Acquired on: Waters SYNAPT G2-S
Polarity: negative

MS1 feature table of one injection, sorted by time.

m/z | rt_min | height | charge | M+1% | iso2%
162.022 | 3.18 | 1.0e3 | - | - | -
445.217 | 3.18 | 8.5e2 | - | - | -
185.118 | 3.18 | 5.4e2 | - | - | -
465.102 | 3.18 | 4.3e2 | - | - | -
164.071 | 3.18 | 3.8e2 | - | - | -
411.166 | 3.18 | 2.6e2 | - | - | -
113.024 | 3.20 | 4.8e3 | - | - | -
418.207 | 3.20 | 2.9e3 | 1 | 23 | -
439.160 | 3.20 | 2.1e3 | - | - | -
273.170 | 3.20 | 1.4e3 | - | - | -
574.192 | 3.20 | 1.1e3 | - | - | -
128.035 | 3.20 | 1.1e3 | - | - | -
236.093 | 3.20 | 1.1e3 | - | - | -
343.139 | 3.20 | 1.0e3 | - | - | -
317.160 | 3.20 | 8.9e2 | - | - | -
389.143 | 3.20 | 6.9e2 | - | - | -
124.007 | 3.20 | 6.6e2 | - | - | -
226.108 | 3.20 | 6.5e2 | - | - | -
212.092 | 3.20 | 4.2e2 | - | - | -
190.017 | 3.20 | 4.2e2 | - | - | -
301.056 | 3.20 | 3.7e2 | - | - | -
158.060 | 3.22 | 4.3e3 | - | - | -
195.114 | 3.22 | 3.9e3 | - | - | -
217.144 | 3.22 | 2.2e3 | - | - | -
186.055 | 3.22 | 2.1e3 | - | - | -
389.182 | 3.22 | 1.6e3 | 1 | 33 | -
651.239 | 3.22 | 9.6e2 | - | - | -
449.109 | 3.22 | 5.6e2 | - | - | -
333.191 | 3.22 | 5.5e2 | - | - | -
405.210 | 3.22 | 4.7e2 | - | - | -
124.048 | 3.22 | 4.7e2 | - | - | -
205.007 | 3.22 | 4.3e2 | - | - | -
493.136 | 3.22 | 2.8e2 | - | - | -
405.176 | 3.22 | 2.6e2 | - | - | -
461.073 | 3.23 | 1.6e3 | - | - | -
375.166 | 3.23 | 5.5e2 | - | - | -
285.040 | 3.23 | 5.1e2 | - | - | -
417.216 | 3.23 | 4.2e2 | - | - | -
387.164 | 3.23 | 4.2e2 | - | - | -
310.127 | 3.23 | 3.9e2 | - | - | -
427.160 | 3.23 | 3.4e2 | - | - | -
265.108 | 3.23 | 2.8e2 | - | - | -
418.163 | 3.23 | 2.7e2 | - | - | -
222.076 | 3.25 | 3.9e3 | - | - | -
271.155 | 3.25 | 3.2e3 | 1 | 19 | -
385.150 | 3.25 | 1.6e3 | - | - | -
213.076 | 3.25 | 1.4e3 | - | - | -
687.283 | 3.25 | 1.2e3 | - | - | -
193.034 | 3.25 | 9.7e2 | - | - | -
333.155 | 3.25 | 8.0e2 | - | - | -
409.223 | 3.25 | 6.3e2 | - | - | -
523.143 | 3.25 | 4.9e2 | - | - | -
305.112 | 3.25 | 4.1e2 | - | - | -
731.307 | 3.25 | 3.4e2 | - | - | -
282.097 | 3.25 | 3.0e2 | - | - | -
357.082 | 3.25 | 2.9e2 | - | - | -
435.224 | 3.27 | 2.3e3 | - | - | -
371.095 | 3.27 | 1.6e3 | - | - | -
127.075 | 3.27 | 1.3e3 | - | - | -
463.087 | 3.27 | 9.0e2 | - | - | -
301.165 | 3.27 | 8.3e2 | - | - | -
432.190 | 3.27 | 5.7e2 | - | - | -
335.169 | 3.27 | 4.3e2 | - | - | -
195.066 | 3.27 | 3.6e2 | - | - | -
404.192 | 3.27 | 3.6e2 | - | - | -
263.149 | 3.27 | 3.4e2 | - | - | -
372.148 | 3.27 | 3.4e2 | - | - | -
333.008 | 3.27 | 3.1e2 | - | - | -
346.132 | 3.28 | 2.9e3 | - | - | -
267.029 | 3.28 | 2.3e3 | - | - | -
238.072 | 3.28 | 1.8e3 | - | - | -
280.116 | 3.28 | 7.1e2 | - | - | -
419.191 | 3.28 | 6.0e2 | - | - | -
407.193 | 3.28 | 5.5e2 | - | - | -
419.155 | 3.28 | 5.0e2 | - | - | -
285.170 | 3.28 | 4.3e2 | - | - | -
413.181 | 3.28 | 4.2e2 | - | - | -
681.206 | 3.28 | 3.8e2 | - | - | -
313.165 | 3.28 | 3.0e2 | - | - | -
359.134 | 3.30 | 4.5e3 | - | - | -
418.207 | 3.30 | 3.8e3 | - | - | -
269.045 | 3.30 | 3.3e3 | 1 | 18 | -
467.059 | 3.30 | 2.3e3 | 1 | 20 | -
508.222 | 3.30 | 2.2e3 | 1 | 29 | -
403.160 | 3.30 | 1.6e3 | - | - | -
395.135 | 3.30 | 9.1e2 | - | - | -
441.176 | 3.30 | 6.3e2 | - | - | -
415.161 | 3.30 | 5.7e2 | - | - | -
511.051 | 3.30 | 4.3e2 | - | - | -
174.955 | 3.30 | 3.5e2 | - | - | -
376.145 | 3.30 | 2.9e2 | - | - | -
483.030 | 3.30 | 2.8e2 | - | - | -
419.099 | 3.33 | 5.0e3 | - | - | -
287.186 | 3.33 | 9.5e2 | - | - | -
419.228 | 3.33 | 8.9e2 | - | - | -
163.040 | 3.33 | 8.5e2 | - | - | -
425.181 | 3.33 | 8.2e2 | - | - | -
186.113 | 3.33 | 7.7e2 | - | - | -
308.153 | 3.33 | 5.3e2 | - | - | -
545.163 | 3.33 | 4.6e2 | - | - | -
402.996 | 3.33 | 3.1e2 | - | - | -
296.010 | 3.33 | 2.7e2 | - | - | -
363.165 | 3.35 | 3.6e3 | - | - | -
248.092 | 3.35 | 2.1e3 | - | - | -
383.133 | 3.35 | 1.8e3 | - | - | -
287.149 | 3.35 | 9.9e2 | - | - | -
273.170 | 3.35 | 7.9e2 | - | - | -
306.995 | 3.35 | 7.3e2 | - | - | -
373.149 | 3.35 | 6.7e2 | - | - | -
447.222 | 3.35 | 5.7e2 | - | - | -
183.102 | 3.35 | 5.1e2 | - | - | -
466.111 | 3.36 | 4.3e3 | - | - | -
201.113 | 3.36 | 3.7e3 | - | - | -
461.108 | 3.36 | 3.5e3 | 1 | 25 | -
115.003 | 3.36 | 1.6e3 | - | - | -
231.123 | 3.36 | 1.0e3 | - | - | -
381.013 | 3.36 | 1.0e3 | - | - | -
429.212 | 3.36 | 6.4e2 | 1 | 32 | -
381.059 | 3.36 | 4.7e2 | - | - | -
392.111 | 3.36 | 3.9e2 | - | - | -
242.996 | 3.38 | 2.5e3 | 1 | 17 | -
614.256 | 3.38 | 2.3e3 | - | - | -
197.081 | 3.38 | 2.1e3 | - | - | -
331.139 | 3.38 | 1.6e3 | - | - | -
451.127 | 3.38 | 1.4e3 | - | - | -
330.156 | 3.38 | 1.3e3 | - | - | -
283.154 | 3.38 | 1.1e3 | - | - | -
306.007 | 3.38 | 9.1e2 | - | - | -
131.049 | 3.38 | 8.1e2 | - | - | -
119.049 | 3.38 | 6.6e2 | - | - | -
103.003 | 3.38 | 5.5e2 | - | - | -
497.123 | 3.38 | 5.2e2 | - | - | -
227.038 | 3.38 | 3.8e2 | - | - | -
157.014 | 3.38 | 2.9e2 | - | - | -
129.018 | 3.38 | 2.6e2 | - | - | -
301.165 | 3.40 | 2.1e3 | - | - | -
237.113 | 3.40 | 1.0e3 | - | - | -
137.097 | 3.40 | 1.0e3 | - | - | -
336.039 | 3.40 | 7.1e2 | - | - | -
525.157 | 3.40 | 6.9e2 | - | - | -
449.202 | 3.40 | 6.5e2 | - | - | -
412.106 | 3.40 | 5.9e2 | - | - | -
279.124 | 3.40 | 3.2e2 | - | - | -
463.163 | 3.40 | 2.8e2 | - | - | -
367.175 | 3.40 | 2.8e2 | - | - | -
433.207 | 3.42 | 5.0e3 | 1 | 14 | -
219.069 | 3.42 | 2.2e3 | - | - | -
185.081 | 3.42 | 1.9e3 | - | - | -
321.155 | 3.42 | 1.6e3 | - | - | -
418.208 | 3.42 | 1.3e3 | - | - | -
459.093 | 3.42 | 1.2e3 | - | - | -
247.154 | 3.43 | 3.6e3 | - | - | -
455.190 | 3.43 | 3.1e3 | 1 | 17 | -
264.124 | 3.43 | 1.4e3 | - | - | -
282.134 | 3.43 | 1.2e3 | - | - | -
815.401 | 3.43 | 8.7e2 | - | - | -
735.381 | 3.43 | 7.5e2 | - | - | -
241.145 | 3.43 | 4.9e2 | - | - | -
246.009 | 3.43 | 4.6e2 | - | - | -
388.180 | 3.43 | 3.1e2 | - | - | -
150.092 | 3.43 | 2.6e2 | - | - | -
401.143 | 3.43 | 2.5e2 | - | - | -
186.113 | 3.45 | 1.9e3 | - | - | -
245.139 | 3.45 | 1.0e3 | - | - | -
445.218 | 3.45 | 7.9e2 | - | - | -
215.129 | 3.45 | 7.2e2 | - | - | -
389.182 | 3.45 | 6.1e2 | - | - | -
517.163 | 3.45 | 5.8e2 | - | - | -
534.170 | 3.45 | 5.7e2 | - | - | -
334.093 | 3.45 | 4.2e2 | - | - | -
395.130 | 3.45 | 4.0e2 | - | - | -
299.107 | 3.45 | 2.9e2 | - | - | -
177.055 | 3.45 | 2.7e2 | - | - | -
489.104 | 3.47 | 2.7e3 | 1 | 29 | -
407.098 | 3.47 | 1.9e3 | - | - | -
313.071 | 3.47 | 1.8e3 | - | - | -
265.144 | 3.47 | 1.6e3 | - | - | -
283.130 | 3.47 | 1.5e3 | - | - | -
244.082 | 3.47 | 1.3e3 | - | - | -
319.139 | 3.47 | 1.1e3 | - | - | -
200.093 | 3.47 | 1.1e3 | - | - | -
353.033 | 3.47 | 8.0e2 | - | - | -
247.011 | 3.47 | 4.7e2 | - | - | -
445.172 | 3.47 | 2.8e2 | - | - | -
256.155 | 3.48 | 4.4e3 | - | - | -
471.091 | 3.48 | 2.7e3 | - | - | -
859.301 | 3.48 | 2.2e3 | - | - | -
185.081 | 3.48 | 2.0e3 | - | - | -
595.273 | 3.48 | 1.9e3 | - | - | -
254.140 | 3.48 | 1.2e3 | - | - | -
773.357 | 3.48 | 1.1e3 | - | - | -
461.073 | 3.48 | 9.5e2 | 1 | 22 | -
487.128 | 3.48 | 7.3e2 | - | - | -
159.029 | 3.48 | 7.2e2 | - | - | -
315.088 | 3.48 | 6.9e2 | - | - | -
648.234 | 3.48 | 5.8e2 | - | - | -
327.108 | 3.48 | 5.5e2 | - | - | -
573.229 | 3.48 | 5.4e2 | - | - | -
327.181 | 3.48 | 4.3e2 | - | - | -
342.099 | 3.48 | 3.7e2 | - | - | -
207.064 | 3.51 | 2.4e3 | - | - | -
491.119 | 3.51 | 1.6e3 | - | - | -
833.289 | 3.51 | 1.3e3 | 1 | 51 | -
142.087 | 3.51 | 1.2e3 | - | - | -
365.087 | 3.51 | 8.4e2 | - | - | -
606.260 | 3.51 | 7.9e2 | 1 | 48 | -
193.050 | 3.51 | 6.3e2 | - | - | -
285.040 | 3.51 | 6.1e2 | - | - | -
317.197 | 3.51 | 5.8e2 | - | - | -
333.155 | 3.51 | 4.5e2 | - | - | -
139.112 | 3.51 | 3.8e2 | - | - | -
409.113 | 3.51 | 3.2e2 | - | - | -
266.994 | 3.51 | 3.1e2 | - | - | -
405.173 | 3.51 | 3.0e2 | - | - | -
419.193 | 3.53 | 1.7e3 | - | - | -
240.124 | 3.53 | 1.7e3 | - | - | -
269.046 | 3.53 | 1.5e3 | - | - | -
467.059 | 3.53 | 1.1e3 | - | - | -
171.102 | 3.53 | 7.8e2 | - | - | -
217.144 | 3.53 | 7.0e2 | - | - | -
431.154 | 3.53 | 4.3e2 | - | - | -
389.147 | 3.53 | 3.8e2 | - | - | -
261.134 | 3.53 | 3.2e2 | - | - | -
194.082 | 3.53 | 2.6e2 | - | - | -
345.155 | 3.55 | 3.0e3 | 1 | 15 | -
371.081 | 3.55 | 2.8e3 | - | - | -
377.197 | 3.55 | 8.4e2 | - | - | -
811.266 | 3.55 | 8.0e2 | - | - | -
381.158 | 3.55 | 7.5e2 | - | - | -
258.134 | 3.55 | 7.3e2 | - | - | -
509.226 | 3.55 | 6.8e2 | - | - | -
165.018 | 3.55 | 5.3e2 | - | - | -
271.061 | 3.56 | 3.8e3 | 1 | 17 | -
321.155 | 3.56 | 2.4e3 | 1 | 19 | -
273.007 | 3.56 | 2.0e3 | - | - | -
417.214 | 3.56 | 1.7e3 | - | - | -
485.049 | 3.56 | 1.6e3 | 1 | 36 | -
418.210 | 3.56 | 1.5e3 | - | - | -
917.176 | 3.56 | 1.4e3 | - | - | -
273.171 | 3.56 | 1.4e3 | - | - | -
309.144 | 3.56 | 1.0e3 | - | - | -
385.093 | 3.56 | 9.4e2 | - | - | -
531.044 | 3.56 | 7.6e2 | - | - | -
427.197 | 3.56 | 7.3e2 | - | - | -
410.180 | 3.56 | 5.5e2 | - | - | -
688.130 | 3.56 | 5.5e2 | - | - | -
197.082 | 3.56 | 4.8e2 | - | - | -
227.129 | 3.56 | 4.5e2 | - | - | -
392.181 | 3.56 | 4.4e2 | - | - | -
477.234 | 3.56 | 3.7e2 | - | - | -
417.176 | 3.56 | 2.6e2 | - | - | -
380.175 | 3.58 | 1.6e3 | - | - | -
231.123 | 3.58 | 1.6e3 | - | - | -
418.213 | 3.58 | 1.2e3 | - | - | -
429.086 | 3.58 | 3.7e2 | - | - | -
323.072 | 3.58 | 3.6e2 | - | - | -
463.087 | 3.58 | 3.5e2 | - | - | -
371.134 | 3.58 | 3.5e2 | - | - | -
253.107 | 3.58 | 3.3e2 | - | - | -
130.966 | 3.58 | 2.8e2 | - | - | -
359.135 | 3.60 | 2.7e3 | - | - | -
413.144 | 3.60 | 2.0e3 | 1 | 20 | -
508.223 | 3.60 | 1.8e3 | - | - | -
248.005 | 3.60 | 1.5e3 | - | - | -
393.079 | 3.60 | 8.1e2 | - | - | -
461.108 | 3.60 | 5.0e2 | - | - | -
431.100 | 3.60 | 4.7e2 | - | - | -
511.054 | 3.60 | 4.7e2 | - | - | -
174.956 | 3.60 | 4.6e2 | - | - | -
339.054 | 3.60 | 4.5e2 | - | - | -
432.195 | 3.60 | 2.7e2 | - | - | -
145.014 | 3.60 | 2.7e2 | - | - | -
280.119 | 3.60 | 2.7e2 | - | - | -
324.156 | 3.62 | 4.0e3 | - | - | -
399.127 | 3.62 | 3.9e3 | 1 | 20 | -
489.068 | 3.62 | 2.8e3 | 1 | 15 | -
271.155 | 3.62 | 1.5e3 | - | - | -
218.085 | 3.62 | 1.4e3 | - | - | -
371.170 | 3.62 | 1.2e3 | - | - | -
359.171 | 3.62 | 1.1e3 | - | - | -
177.095 | 3.62 | 8.0e2 | - | - | -
415.104 | 3.62 | 4.4e2 | - | - | -
451.161 | 3.62 | 4.4e2 | - | - | -
272.153 | 3.62 | 4.0e2 | - | - | -
297.135 | 3.62 | 3.6e2 | - | - | -
239.129 | 3.63 | 4.9e3 | - | - | -
415.197 | 3.63 | 7.5e2 | 1 | 44 | -
447.024 | 3.63 | 3.9e2 | - | - | -
240.124 | 3.65 | 5.1e3 | - | - | -
245.093 | 3.65 | 3.3e3 | - | - | -
389.208 | 3.65 | 1.0e3 | - | - | -
422.150 | 3.65 | 8.3e2 | - | - | -
139.039 | 3.65 | 6.2e2 | - | - | -
827.312 | 3.65 | 5.0e2 | - | - | -
199.097 | 3.65 | 4.7e2 | - | - | -
431.231 | 3.65 | 3.3e2 | - | - | -
284.149 | 3.65 | 3.2e2 | - | - | -
214.965 | 3.65 | 2.8e2 | - | - | -
449.109 | 3.67 | 4.7e3 | - | - | -
273.076 | 3.67 | 2.0e3 | - | - | -
218.049 | 3.67 | 1.7e3 | - | - | -
624.208 | 3.67 | 7.1e2 | - | - | -
198.113 | 3.67 | 7.0e2 | - | - | -
137.024 | 3.67 | 5.2e2 | - | - | -
103.003 | 3.67 | 4.4e2 | - | - | -
247.008 | 3.67 | 3.4e2 | - | - | -
346.133 | 3.67 | 2.9e2 | - | - | -
485.107 | 3.70 | 2.7e3 | 1 | 18 | -
867.235 | 3.70 | 2.2e3 | - | - | -
873.200 | 3.70 | 2.2e3 | - | - | -
658.159 | 3.70 | 2.0e3 | - | - | -
241.087 | 3.70 | 1.8e3 | - | - | -
435.224 | 3.70 | 1.7e3 | 1 | 22 | -
517.046 | 3.70 | 1.5e3 | - | - | -
537.072 | 3.70 | 4.3e2 | - | - | -
297.170 | 3.70 | 3.8e2 | - | - | -
175.097 | 3.71 | 2.8e3 | - | - | -
399.166 | 3.71 | 1.5e3 | - | - | -
267.123 | 3.71 | 9.5e2 | - | - | -
219.999 | 3.71 | 4.9e2 | - | - | -
421.162 | 3.71 | 4.0e2 | - | - | -
645.180 | 3.73 | 3.0e3 | - | - | -
445.078 | 3.73 | 1.8e3 | 1 | 48 | -
319.139 | 3.73 | 1.4e3 | - | - | -
594.290 | 3.73 | 1.2e3 | - | - | -
445.106 | 3.73 | 1.2e3 | - | - | -
871.232 | 3.73 | 1.1e3 | - | - | -
493.094 | 3.73 | 9.2e2 | 1 | 41 | -
269.046 | 3.73 | 8.8e2 | - | - | -
666.146 | 3.73 | 7.5e2 | - | - | -
880.214 | 3.73 | 6.5e2 | - | - | -
439.161 | 3.73 | 4.2e2 | - | - | -
650.151 | 3.73 | 3.5e2 | - | - | -
220.993 | 3.73 | 3.5e2 | - | - | -
299.149 | 3.73 | 3.4e2 | - | - | -
385.191 | 3.73 | 2.7e2 | - | - | -
347.137 | 3.73 | 2.7e2 | - | - | -
658.179 | 3.75 | 4.2e3 | - | - | -
303.992 | 3.75 | 2.3e3 | 1 | 28 | -
582.160 | 3.75 | 1.2e3 | - | - | -
131.049 | 3.75 | 1.0e3 | - | - | -
509.040 | 3.75 | 9.0e2 | 1 | 30 | -
443.192 | 3.75 | 7.5e2 | - | - | -
403.198 | 3.75 | 6.9e2 | 1 | 33 | -
270.008 | 3.75 | 6.0e2 | - | - | -
164.071 | 3.75 | 5.8e2 | - | - | -
362.163 | 3.75 | 5.6e2 | - | - | -
477.105 | 3.75 | 4.7e2 | - | - | -
261.006 | 3.75 | 4.2e2 | - | - | -
167.035 | 3.75 | 3.6e2 | - | - | -
672.138 | 3.75 | 3.5e2 | - | - | -
449.204 | 3.75 | 3.3e2 | - | - | -
244.156 | 3.75 | 3.1e2 | - | - | -
409.141 | 3.76 | 3.8e3 | - | - | -
674.151 | 3.76 | 2.8e3 | 1 | 34 | -
395.137 | 3.76 | 1.3e3 | - | - | -
344.117 | 3.76 | 9.8e2 | - | - | -
171.102 | 3.76 | 8.3e2 | - | - | -
895.193 | 3.76 | 8.0e2 | - | - | -
405.177 | 3.76 | 7.8e2 | - | - | -
885.233 | 3.76 | 6.3e2 | - | - | -
345.120 | 3.76 | 4.9e2 | - | - | -
552.211 | 3.76 | 4.4e2 | - | - | -
473.073 | 3.76 | 4.1e2 | - | - | -
499.219 | 3.76 | 3.4e2 | - | - | -
361.188 | 3.76 | 3.0e2 | - | - | -
445.210 | 3.76 | 3.0e2 | - | - | -
429.178 | 3.76 | 2.7e2 | - | - | -
379.212 | 3.78 | 4.7e3 | 1 | 29 | -
383.171 | 3.78 | 4.6e3 | - | - | -
254.140 | 3.78 | 3.8e3 | - | - | -
193.035 | 3.78 | 3.5e3 | - | - | -
271.062 | 3.78 | 3.3e3 | - | - | -
253.119 | 3.78 | 2.2e3 | - | - | -
285.171 | 3.78 | 2.0e3 | - | - | -
271.119 | 3.78 | 8.8e2 | - | - | -
381.159 | 3.78 | 8.8e2 | - | - | -
188.010 | 3.78 | 8.0e2 | - | - | -
469.075 | 3.78 | 7.4e2 | - | - | -
303.136 | 3.78 | 6.7e2 | - | - | -
248.096 | 3.78 | 5.0e2 | - | - | -
227.129 | 3.78 | 4.4e2 | - | - | -
338.110 | 3.78 | 3.9e2 | - | - | -
229.107 | 3.78 | 3.3e2 | - | - | -
374.207 | 3.78 | 3.1e2 | - | - | -
313.164 | 3.78 | 2.9e2 | - | - | -
547.146 | 3.80 | 2.6e3 | 1 | 37 | -
887.202 | 3.80 | 2.1e3 | - | - | -
660.148 | 3.80 | 1.8e3 | 1 | 23 | -
204.998 | 3.80 | 1.4e3 | - | - | -
646.181 | 3.80 | 9.0e2 | - | - | -
659.168 | 3.80 | 3.5e2 | - | - | -
667.117 | 3.80 | 3.5e2 | - | - | -
489.142 | 3.80 | 3.2e2 | - | - | -
515.089 | 3.82 | 1.0e3 | - | - | -
965.274 | 3.82 | 8.4e2 | - | - | -
425.146 | 3.82 | 8.0e2 | - | - | -
638.179 | 3.82 | 7.6e2 | - | - | -
241.109 | 3.82 | 6.3e2 | - | - | -
107.050 | 3.82 | 4.9e2 | - | - | -
